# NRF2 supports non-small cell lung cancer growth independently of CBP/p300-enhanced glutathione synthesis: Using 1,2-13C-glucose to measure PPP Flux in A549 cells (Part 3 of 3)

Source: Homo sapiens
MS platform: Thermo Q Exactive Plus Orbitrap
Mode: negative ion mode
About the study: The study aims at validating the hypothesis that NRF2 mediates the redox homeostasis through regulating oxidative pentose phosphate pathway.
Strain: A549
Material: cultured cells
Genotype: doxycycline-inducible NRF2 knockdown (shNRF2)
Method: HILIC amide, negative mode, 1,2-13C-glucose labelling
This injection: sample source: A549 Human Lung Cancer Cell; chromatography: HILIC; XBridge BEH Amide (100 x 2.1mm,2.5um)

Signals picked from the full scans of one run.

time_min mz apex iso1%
7.17 88.039 3.0e6 -
7.18 84.950 1.5e6 -
7.19 61.017 5.2e6 -
7.19 119.034 4.5e5 -
7.21 135.020 4.5e5 -
7.21 89.023 1.7e6 -
7.22 117.928 8.9e5 -
7.23 88.039 3.1e6 -
7.23 119.034 4.6e5 -
7.25 119.034 5.0e5 -
7.25 133.013 3.0e6 -
7.26 90.046 3.1e5 -
7.28 119.034 4.2e5 -
7.29 114.055 1.2e6 -
7.29 88.039 3.1e6 -
7.29 179.037 5.1e5 -
7.30 89.023 1.8e6 -
7.30 117.928 8.4e5 -
7.31 119.016 1.1e6 -
7.31 89.023 1.9e6 -
7.31 91.030 8.8e5 -
7.31 129.055 5.6e5 -
7.33 133.013 4.0e6 -
7.34 272.883 3.5e5 -
7.35 82.953 4.1e6 -
7.35 119.034 4.3e5 -
7.36 89.023 1.8e6 -
7.36 119.016 1.0e6 -
7.36 135.020 6.7e5 -
7.39 84.950 1.5e6 -
7.42 82.953 4.0e6 -
7.42 119.016 9.3e5 -
7.42 119.034 4.2e5 -
7.43 134.017 6.9e5 -
7.45 89.023 1.9e6 -
7.45 135.020 7.8e5 -
7.45 96.968 1.8e6 -
7.46 117.928 7.3e5 -
7.47 112.984 5.1e5 -
7.47 119.034 4.9e5 -
7.49 61.987 5.0e6 -
7.49 82.953 4.3e6 -
7.49 135.020 8.3e5 -
7.49 96.968 1.8e6 -
7.50 134.017 7.7e5 -
7.51 119.016 1.0e6 -
7.52 133.013 5.0e6 -
7.52 84.950 1.5e6 -
7.53 61.017 4.9e6 -
7.56 89.023 1.7e6 -
7.57 61.017 5.2e6 -
7.58 88.039 2.9e6 -
7.59 119.016 1.0e6 -
7.60 116.071 7.1e5 -
7.60 119.034 5.0e5 -
7.60 135.020 9.1e5 -
7.61 115.003 5.2e5 -
7.63 82.953 4.3e6 -
7.63 88.039 3.0e6 -
7.63 135.020 9.0e5 -
7.63 96.968 1.9e6 -
7.63 134.046 1.5e6 -
7.63 129.055 5.3e5 -
7.64 89.023 2.0e6 -
7.65 88.039 2.8e6 -
7.67 116.927 5.1e6 -
7.68 61.017 5.0e6 -
7.68 61.987 4.9e6 -
7.68 88.039 3.1e6 -
7.70 119.034 5.2e5 -
7.70 134.046 1.6e6 -
7.71 61.017 5.1e6 -
7.73 121.028 6.0e5 11
7.74 61.987 4.9e6 -
7.74 88.039 2.9e6 -
7.75 119.034 5.7e5 -
7.76 117.928 5.9e5 -
7.77 134.017 8.1e5 -
7.78 116.927 4.8e6 -
7.78 61.987 4.6e6 -
7.78 88.039 2.8e6 -
7.78 84.950 1.5e6 -
7.78 89.023 1.9e6 -
7.79 135.029 4.6e5 -
7.80 134.046 1.5e6 -
7.80 134.017 7.9e5 -
7.81 135.020 9.3e5 -
7.81 82.953 4.0e6 -
7.81 115.003 5.7e5 -
7.82 61.987 5.0e6 -
7.83 119.016 1.0e6 -
7.83 134.017 8.3e5 -
7.84 61.987 4.6e6 -
7.84 88.039 2.8e6 -
7.84 96.968 1.8e6 -
7.86 116.927 4.8e6 -
7.87 112.050 1.7e6 -
7.90 119.016 9.5e5 -
7.90 119.034 4.8e5 -
7.90 91.030 8.2e5 -
